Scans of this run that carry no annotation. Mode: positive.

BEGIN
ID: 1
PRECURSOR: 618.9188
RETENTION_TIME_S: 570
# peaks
133.0868 (100)
144.0765 (76)
166.0889 (66)
177.1095 (91)
188.1028 (72)
221.1370 (52)
289.1640 (48)
333.1861 (92)
377.2110 (53)
421.2296 (38)
616.4055 (55)
617.4071 (47)
END

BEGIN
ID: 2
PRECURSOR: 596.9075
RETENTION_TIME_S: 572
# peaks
117.0910 (29)
133.0854 (100)
144.0739 (45)
166.0878 (34)
177.1119 (58)
188.1012 (55)
210.1150 (32)
221.1383 (34)
289.1599 (57)
333.1874 (72)
377.2119 (45)
END

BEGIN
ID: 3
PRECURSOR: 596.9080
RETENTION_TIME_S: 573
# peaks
133.0847 (100)
166.0894 (37)
333.1887 (49)
377.2122 (46)
595.3204 (35)
END

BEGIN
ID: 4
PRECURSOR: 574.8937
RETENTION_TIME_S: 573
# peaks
133.0850 (96)
141.1615 (23)
144.0773 (100)
155.0963 (27)
166.0902 (45)
177.1115 (56)
188.1030 (58)
221.1348 (30)
333.1864 (30)
334.1916 (33)
377.2103 (26)
419.2171 (34)
463.2497 (23)
572.3799 (29)
END

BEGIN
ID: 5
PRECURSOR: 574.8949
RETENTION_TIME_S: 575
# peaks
133.0863 (100)
144.0761 (71)
166.0874 (61)
177.1098 (83)
188.1024 (27)
210.1150 (29)
333.1874 (36)
377.2148 (34)
573.3912 (43)
END

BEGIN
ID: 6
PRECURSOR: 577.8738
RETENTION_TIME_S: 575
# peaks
133.0866 (6)
144.0767 (8)
177.1109 (11)
221.1359 (6)
333.1884 (6)
569.3137 (8)
575.4105 (5)
577.8752 (100)
END

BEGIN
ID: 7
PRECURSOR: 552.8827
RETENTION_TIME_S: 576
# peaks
133.0860 (100)
144.0737 (39)
166.0893 (44)
177.1117 (71)
188.1032 (32)
221.1353 (39)
265.1620 (19)
289.1672 (38)
333.1954 (28)
375.1833 (20)
377.2137 (49)
385.2643 (20)
443.2909 (36)
471.3311 (24)
END

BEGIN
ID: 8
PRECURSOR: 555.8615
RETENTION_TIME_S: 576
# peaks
133.0847 (6)
166.0876 (5)
177.1117 (10)
221.1361 (6)
333.1848 (5)
377.2167 (6)
555.8596 (100)
END

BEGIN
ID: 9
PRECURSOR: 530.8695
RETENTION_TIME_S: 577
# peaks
102.0664 (23)
133.0859 (100)
144.0761 (61)
166.0884 (47)
177.1118 (90)
221.1372 (36)
289.1594 (23)
305.1549 (26)
333.1870 (39)
377.2130 (62)
419.2235 (29)
427.3070 (21)
525.2916 (49)
526.2885 (20)
END

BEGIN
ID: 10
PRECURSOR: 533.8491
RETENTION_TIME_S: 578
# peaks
133.0851 (10)
144.0765 (5)
166.0879 (5)
177.1125 (9)
178.1133 (4)
188.1033 (4)
210.1162 (3)
377.2129 (4)
531.3787 (5)
531.8166 (5)
533.8475 (100)
END

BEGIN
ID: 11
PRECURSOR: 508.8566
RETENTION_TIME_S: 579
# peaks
102.0685 (20)
133.0865 (100)
144.0756 (25)
166.0880 (26)
175.0968 (20)
177.1116 (46)
188.1046 (27)
221.1343 (29)
331.1702 (27)
333.1882 (45)
375.1957 (23)
377.2149 (48)
413.2890 (20)
481.2581 (22)
END

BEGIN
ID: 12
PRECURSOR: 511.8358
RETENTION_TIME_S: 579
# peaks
133.0869 (8)
144.0767 (8)
166.0934 (4)
177.1114 (6)
188.1006 (4)
333.1861 (9)
377.2161 (4)
397.2602 (5)
421.2398 (5)
441.3143 (4)
463.2437 (4)
511.8348 (100)
END

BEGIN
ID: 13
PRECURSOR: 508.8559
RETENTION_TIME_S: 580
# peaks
102.0656 (51)
124.0789 (48)
133.0850 (100)
144.0771 (47)
155.0970 (44)
166.0875 (80)
177.1139 (90)
188.0984 (29)
265.1595 (41)
333.1873 (47)
377.2102 (74)
378.2227 (31)
413.2816 (30)
481.2539 (33)
END

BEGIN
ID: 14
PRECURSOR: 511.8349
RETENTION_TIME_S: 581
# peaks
133.0870 (8)
144.0751 (9)
177.1094 (23)
377.2146 (9)
397.2792 (13)
511.8344 (100)
END

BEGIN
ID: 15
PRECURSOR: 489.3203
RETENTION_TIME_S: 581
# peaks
133.0853 (7)
144.0751 (6)
177.1138 (5)
289.1626 (3)
333.1859 (5)
377.2100 (8)
419.2271 (3)
421.2420 (6)
481.2657 (4)
482.2591 (3)
487.3586 (4)
489.3205 (100)
END

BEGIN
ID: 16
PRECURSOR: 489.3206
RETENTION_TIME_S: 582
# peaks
133.0864 (10)
144.0765 (6)
177.1111 (9)
188.1011 (3)
331.1740 (2)
333.1856 (4)
347.1684 (2)
375.1934 (4)
377.2139 (5)
399.2699 (3)
481.2578 (4)
486.8181 (3)
487.3509 (3)
489.3206 (100)
END

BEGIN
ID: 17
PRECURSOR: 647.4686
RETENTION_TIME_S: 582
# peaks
647.4677 (100)
END

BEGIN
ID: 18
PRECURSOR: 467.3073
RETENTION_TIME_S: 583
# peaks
133.0846 (6)
166.0873 (5)
177.1130 (8)
289.1663 (6)
333.1837 (5)
377.2150 (7)
419.2194 (4)
437.2353 (5)
438.2415 (4)
467.3057 (100)
END

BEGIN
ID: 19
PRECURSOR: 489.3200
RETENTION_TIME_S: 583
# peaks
133.0854 (10)
166.0901 (10)
177.1109 (9)
221.1353 (11)
489.3188 (100)
END

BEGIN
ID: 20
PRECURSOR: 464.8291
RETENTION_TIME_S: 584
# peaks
133.0870 (31)
144.0751 (30)
177.1111 (100)
333.1938 (38)
375.1849 (29)
377.2114 (39)
437.2364 (36)
END

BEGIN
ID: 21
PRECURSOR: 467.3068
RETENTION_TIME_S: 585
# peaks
133.0863 (11)
144.0757 (10)
166.0937 (6)
437.2327 (7)
467.3057 (100)
END

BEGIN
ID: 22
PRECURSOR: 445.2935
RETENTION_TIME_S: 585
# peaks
133.0864 (39)
442.7815 (45)
443.3349 (39)
445.2938 (100)
END

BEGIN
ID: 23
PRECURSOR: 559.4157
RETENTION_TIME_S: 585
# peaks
424.1269 (1)
559.4149 (100)
END

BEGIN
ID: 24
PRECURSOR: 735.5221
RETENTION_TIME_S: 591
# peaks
178.1157 (1)
735.5206 (100)
END

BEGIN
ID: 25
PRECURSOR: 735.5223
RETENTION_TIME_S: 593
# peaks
133.0854 (1)
735.5232 (100)
END

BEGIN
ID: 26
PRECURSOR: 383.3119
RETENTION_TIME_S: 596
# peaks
338.3788 (13)
350.3799 (8)
368.3871 (42)
383.3110 (100)
END

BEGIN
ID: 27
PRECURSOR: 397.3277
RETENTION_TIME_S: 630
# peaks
352.3936 (5)
364.3879 (4)
382.4021 (6)
397.3284 (100)
END

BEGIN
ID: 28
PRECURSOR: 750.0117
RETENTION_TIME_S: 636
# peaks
133.0863 (69)
144.0767 (45)
166.0885 (99)
177.1121 (100)
188.1019 (49)
210.1152 (33)
221.1398 (29)
267.1809 (33)
375.1961 (39)
457.3203 (36)
END

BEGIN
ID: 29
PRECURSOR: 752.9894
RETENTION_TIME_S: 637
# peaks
133.0853 (6)
144.0767 (7)
177.1105 (7)
188.1039 (6)
333.1829 (7)
752.9908 (100)
END

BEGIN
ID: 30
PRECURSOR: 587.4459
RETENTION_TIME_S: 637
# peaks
587.4490 (100)
END

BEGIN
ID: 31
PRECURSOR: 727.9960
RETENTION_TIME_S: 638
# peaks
133.0846 (75)
134.0878 (25)
144.0780 (28)
155.0977 (26)
166.0899 (60)
177.1127 (100)
188.1009 (53)
210.1110 (26)
232.1262 (24)
358.2719 (24)
375.2032 (29)
377.2176 (33)
421.2419 (41)
727.9929 (34)
END

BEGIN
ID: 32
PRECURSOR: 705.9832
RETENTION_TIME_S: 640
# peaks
117.0905 (39)
124.0788 (28)
133.0865 (100)
144.0756 (84)
166.0877 (57)
177.1107 (86)
188.1005 (73)
219.1147 (29)
232.1235 (29)
265.1619 (44)
333.1854 (39)
377.2127 (53)
421.2347 (41)
441.3076 (25)
END

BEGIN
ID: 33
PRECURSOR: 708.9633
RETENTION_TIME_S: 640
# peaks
133.0861 (9)
144.0754 (9)
177.1090 (4)
210.1167 (3)
221.1407 (6)
377.2120 (4)
422.2534 (4)
485.3510 (3)
708.9649 (100)
END

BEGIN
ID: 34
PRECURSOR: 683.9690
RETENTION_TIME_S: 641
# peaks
133.0856 (82)
144.0759 (100)
155.0980 (33)
166.0872 (64)
175.0943 (20)
177.1102 (75)
188.0997 (45)
221.1351 (39)
232.1259 (25)
333.1841 (18)
377.2117 (32)
421.2373 (26)
463.2600 (17)
499.3560 (16)
END

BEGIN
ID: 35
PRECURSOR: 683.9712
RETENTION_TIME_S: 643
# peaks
102.0677 (38)
117.0923 (19)
133.0859 (100)
134.0915 (39)
144.0754 (53)
155.0971 (27)
166.0877 (29)
177.1108 (57)
188.1016 (19)
210.1165 (20)
221.1367 (27)
333.1869 (38)
341.3377 (26)
377.2120 (39)
END

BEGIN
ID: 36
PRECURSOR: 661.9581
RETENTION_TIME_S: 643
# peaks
117.0925 (19)
133.0853 (68)
134.0898 (19)
144.0746 (75)
166.0898 (54)
177.1127 (100)
188.1004 (29)
221.1372 (32)
232.1284 (41)
265.1662 (19)
377.2092 (35)
391.2014 (21)
421.2405 (33)
659.4656 (28)
END

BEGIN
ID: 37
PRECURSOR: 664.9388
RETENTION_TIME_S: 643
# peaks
133.0869 (7)
144.0780 (6)
166.0889 (8)
177.1127 (11)
188.1001 (5)
333.1860 (5)
421.2417 (3)
527.3877 (3)
639.3608 (3)
663.4289 (7)
664.9355 (100)
END

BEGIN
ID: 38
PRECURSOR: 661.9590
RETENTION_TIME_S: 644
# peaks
133.0859 (100)
144.0752 (65)
155.0937 (29)
166.0873 (91)
177.1115 (96)
188.0999 (45)
210.1113 (31)
232.1298 (41)
289.1610 (31)
333.1867 (44)
377.2126 (43)
421.2383 (30)
471.3180 (35)
659.4675 (71)
END

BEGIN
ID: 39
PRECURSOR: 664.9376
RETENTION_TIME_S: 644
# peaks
133.0870 (7)
144.0758 (13)
166.0881 (9)
177.1130 (5)
188.1020 (7)
210.1191 (3)
221.1364 (6)
333.1897 (5)
377.2111 (7)
657.3752 (4)
663.4307 (5)
664.9368 (100)
END

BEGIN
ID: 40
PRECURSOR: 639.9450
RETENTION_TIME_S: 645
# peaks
133.0849 (100)
144.0771 (71)
166.0890 (86)
177.1108 (70)
188.1034 (25)
210.1196 (25)
221.1334 (74)
232.1241 (39)
289.1551 (25)
333.1872 (50)
377.2108 (25)
419.2220 (34)
421.2426 (45)
595.3352 (25)
END

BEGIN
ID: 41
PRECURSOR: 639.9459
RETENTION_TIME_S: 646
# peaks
133.0851 (100)
144.0760 (58)
146.0943 (18)
166.0901 (35)
177.1111 (47)
188.1016 (23)
210.1154 (23)
221.1353 (23)
232.1266 (20)
375.1969 (27)
377.2166 (40)
421.2386 (30)
455.3306 (27)
523.2747 (20)
END

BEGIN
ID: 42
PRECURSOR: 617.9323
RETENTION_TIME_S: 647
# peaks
124.0791 (28)
133.0870 (95)
144.0771 (71)
166.0895 (48)
177.1131 (82)
188.0991 (46)
221.1437 (41)
333.1870 (47)
377.2119 (34)
419.2244 (26)
421.2360 (24)
463.2498 (24)
613.3307 (31)
615.4415 (100)
END

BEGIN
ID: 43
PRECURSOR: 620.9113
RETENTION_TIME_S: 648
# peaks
133.0840 (6)
144.0745 (6)
166.0880 (3)
177.1102 (6)
178.1146 (3)
188.0990 (3)
333.1804 (4)
375.1904 (3)
377.2162 (3)
421.2357 (6)
619.4034 (7)
620.9122 (100)
END

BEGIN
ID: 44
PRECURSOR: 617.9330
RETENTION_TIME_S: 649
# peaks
102.0663 (42)
133.0867 (75)
144.0785 (22)
166.0885 (46)
177.1104 (100)
221.1389 (22)
289.1582 (34)
333.1945 (40)
377.2113 (35)
421.2452 (26)
441.3179 (22)
615.4482 (69)
END

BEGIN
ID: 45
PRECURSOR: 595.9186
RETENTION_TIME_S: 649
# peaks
102.0670 (23)
133.0859 (100)
144.0748 (65)
166.0904 (37)
177.1132 (72)
188.1001 (51)
199.1225 (23)
221.1373 (26)
333.1876 (30)
377.2162 (23)
419.2189 (33)
435.2213 (20)
465.2610 (26)
485.3404 (29)
END

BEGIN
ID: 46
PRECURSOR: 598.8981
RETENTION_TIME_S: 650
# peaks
133.0856 (8)
144.0761 (7)
177.1119 (12)
188.0996 (7)
334.1899 (4)
377.2198 (6)
569.3079 (5)
597.3882 (14)
598.8957 (100)
END

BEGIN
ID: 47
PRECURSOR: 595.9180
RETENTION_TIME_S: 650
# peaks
133.0848 (100)
144.0771 (82)
166.0887 (33)
177.1100 (63)
188.0999 (22)
221.1306 (21)
333.1874 (31)
375.2012 (22)
377.2147 (39)
421.2450 (20)
463.2475 (21)
479.2464 (19)
530.3694 (22)
END

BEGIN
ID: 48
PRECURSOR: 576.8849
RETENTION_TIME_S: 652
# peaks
133.0829 (8)
144.0778 (9)
166.0865 (11)
177.1142 (10)
188.0985 (7)
221.1338 (5)
333.1836 (5)
377.2088 (6)
525.2951 (6)
575.3763 (10)
576.8831 (100)
END

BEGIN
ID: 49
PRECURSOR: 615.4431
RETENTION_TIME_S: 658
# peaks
133.0814 (4)
615.4410 (100)
END

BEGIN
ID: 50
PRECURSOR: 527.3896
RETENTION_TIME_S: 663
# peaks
527.3899 (100)
END

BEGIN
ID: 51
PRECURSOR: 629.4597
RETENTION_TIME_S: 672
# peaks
569.4385 (3)
570.4379 (1)
629.4587 (100)
END

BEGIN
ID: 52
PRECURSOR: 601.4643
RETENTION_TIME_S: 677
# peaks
601.4645 (100)
END

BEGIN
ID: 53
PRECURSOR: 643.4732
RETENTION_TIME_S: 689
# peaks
309.2689 (1)
583.4481 (4)
584.4584 (2)
643.4733 (100)
END

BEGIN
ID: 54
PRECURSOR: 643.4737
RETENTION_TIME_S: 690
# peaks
583.4531 (9)
640.9387 (2)
643.4724 (100)
END

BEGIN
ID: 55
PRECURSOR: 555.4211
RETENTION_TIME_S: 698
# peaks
437.3600 (1)
438.3497 (1)
495.3997 (12)
496.4018 (3)
497.4019 (1)
555.4208 (100)
END

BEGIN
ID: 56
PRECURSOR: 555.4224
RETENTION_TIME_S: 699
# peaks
437.3561 (1)
453.3541 (1)
495.4001 (13)
496.4037 (4)
497.4030 (1)
553.8715 (1)
555.4224 (100)
END

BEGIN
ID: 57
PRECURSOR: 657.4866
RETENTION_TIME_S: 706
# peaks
597.4658 (6)
657.4902 (100)
END

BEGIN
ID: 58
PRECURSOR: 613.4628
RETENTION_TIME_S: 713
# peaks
553.4401 (11)
613.4623 (100)
END

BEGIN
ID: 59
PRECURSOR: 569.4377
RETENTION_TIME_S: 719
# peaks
509.4169 (20)
510.4236 (6)
569.4381 (100)
END

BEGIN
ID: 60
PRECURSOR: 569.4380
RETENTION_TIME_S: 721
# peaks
509.4133 (14)
510.4051 (4)
569.4369 (100)
END

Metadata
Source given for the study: Homo sapiens
Instrument: maXis
This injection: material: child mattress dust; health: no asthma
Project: Mattress Dust
